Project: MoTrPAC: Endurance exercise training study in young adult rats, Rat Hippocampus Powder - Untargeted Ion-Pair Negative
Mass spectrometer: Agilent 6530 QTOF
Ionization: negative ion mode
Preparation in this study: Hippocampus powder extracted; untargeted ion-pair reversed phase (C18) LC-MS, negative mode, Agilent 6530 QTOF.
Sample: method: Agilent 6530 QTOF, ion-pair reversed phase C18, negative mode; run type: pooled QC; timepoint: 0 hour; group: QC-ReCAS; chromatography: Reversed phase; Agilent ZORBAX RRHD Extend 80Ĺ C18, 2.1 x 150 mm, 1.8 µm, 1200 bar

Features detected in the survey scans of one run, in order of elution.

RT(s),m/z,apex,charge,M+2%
1001,794.543,8.7e2,-,-
1001,796.555,8.3e2,-,-
1002,392.975,1.0e3,-,-
1003,472.004,3.2e3,-,-
1003,413.331,1.3e3,-,-
1003,873.522,9.8e2,-,-
1003,225.994,8.9e2,-,-
1003,878.553,8.9e2,-,-
1004,821.564,2.1e3,-,-
1004,877.505,1.8e3,-,-
1004,307.998,9.2e2,-,-
1005,734.554,1.9e3,1,-
1005,891.537,1.5e3,-,-
1006,933.514,2.9e3,1,-
1006,491.324,1.5e3,-,-
1006,822.506,1.2e3,-,-
1006,496.306,1.0e3,-,-
1006,935.555,9.9e2,1,-
1006,415.283,9.9e2,-,-
1007,544.281,2.4e3,-,-
1007,818.523,1.7e3,-,-
1007,333.281,1.6e3,-,-
1007,415.324,1.5e3,-,-
1007,641.960,1.4e3,-,-
1007,590.393,1.2e3,-,-
1007,721.313,1.1e3,-,-
1007,633.360,9.5e2,-,-
1007,900.583,9.3e2,-,-
1008,820.555,1.9e3,-,-
1008,477.952,1.2e3,-,-
1008,819.626,9.7e2,-,-
1008,815.550,8.9e2,-,-
1009,636.340,1.7e3,1,-
1009,767.524,1.3e3,-,-
1010,1018.477,2.7e3,-,-
1010,906.481,1.5e3,-,-
1010,390.312,1.5e3,-,-
1010,926.548,1.2e3,-,-
1010,774.498,1.0e3,-,-
1011,365.269,2.3e3,-,-
1011,793.579,1.8e3,-,-
1011,746.615,1.1e3,-,-
1011,706.549,9.6e2,-,-
1012,577.375,1.2e3,-,-
1012,874.572,1.0e3,-,-
1013,873.584,1.2e3,-,-
1013,762.978,1.1e3,-,-
1013,561.359,1.1e3,-,-
1013,765.952,9.4e2,-,-
1013,927.552,9.3e2,-,-
1013,799.766,9.2e2,-,-
1014,626.548,1.5e3,-,-
1014,1122.996,1.3e3,-,-
1014,974.566,1.2e3,-,-
1014,369.300,8.7e2,-,-
1015,613.385,2.5e3,1,-
1015,484.277,2.0e3,-,-
1015,859.538,1.3e3,-,-
1015,601.944,1.2e3,-,-
1015,858.516,9.6e2,-,-
1015,812.509,9.3e2,-,-
1015,63.993,8.7e2,-,-
1016,877.555,1.6e3,-,-
1016,957.638,1.1e3,-,-
1016,795.552,1.1e3,-,-
1016,1057.528,9.9e2,-,-
1016,1189.438,9.5e2,-,-
1017,610.410,2.0e3,-,-
1017,683.948,1.2e3,-,-
1017,653.599,8.3e2,-,-
1018,877.507,1.1e3,-,-
1018,930.532,1.1e3,-,-
1018,784.539,8.9e2,-,-
1018,780.567,8.6e2,-,-
1019,805.567,9.8e2,-,-
1019,821.634,9.0e2,-,-
1020,494.329,1.7e3,-,-
1020,876.552,1.7e3,-,-
1020,793.566,1.6e3,-,-
1020,834.658,1.3e3,-,-
1020,955.904,9.6e2,-,-
1020,680.976,8.6e2,-,-
1021,1012.858,2.1e3,-,-
1021,748.575,1.1e3,-,-
1021,832.554,9.5e2,-,-
1022,611.276,3.4e3,1,-
1022,620.201,2.7e3,-,-
1022,759.478,2.5e3,1,-
1022,696.254,2.0e3,-,-
1022,980.751,1.7e3,1,-
1022,770.498,1.6e3,1,-
1022,281.249,1.6e3,-,-
1022,926.458,1.5e3,-,-
1022,359.296,1.4e3,-,-
1022,889.519,1.3e3,-,-
1022,623.174,1.1e3,-,-
1022,1068.799,1.1e3,1,-
1022,790.153,1.1e3,-,-
1022,787.181,9.8e2,-,-
1022,351.251,9.8e2,-,-
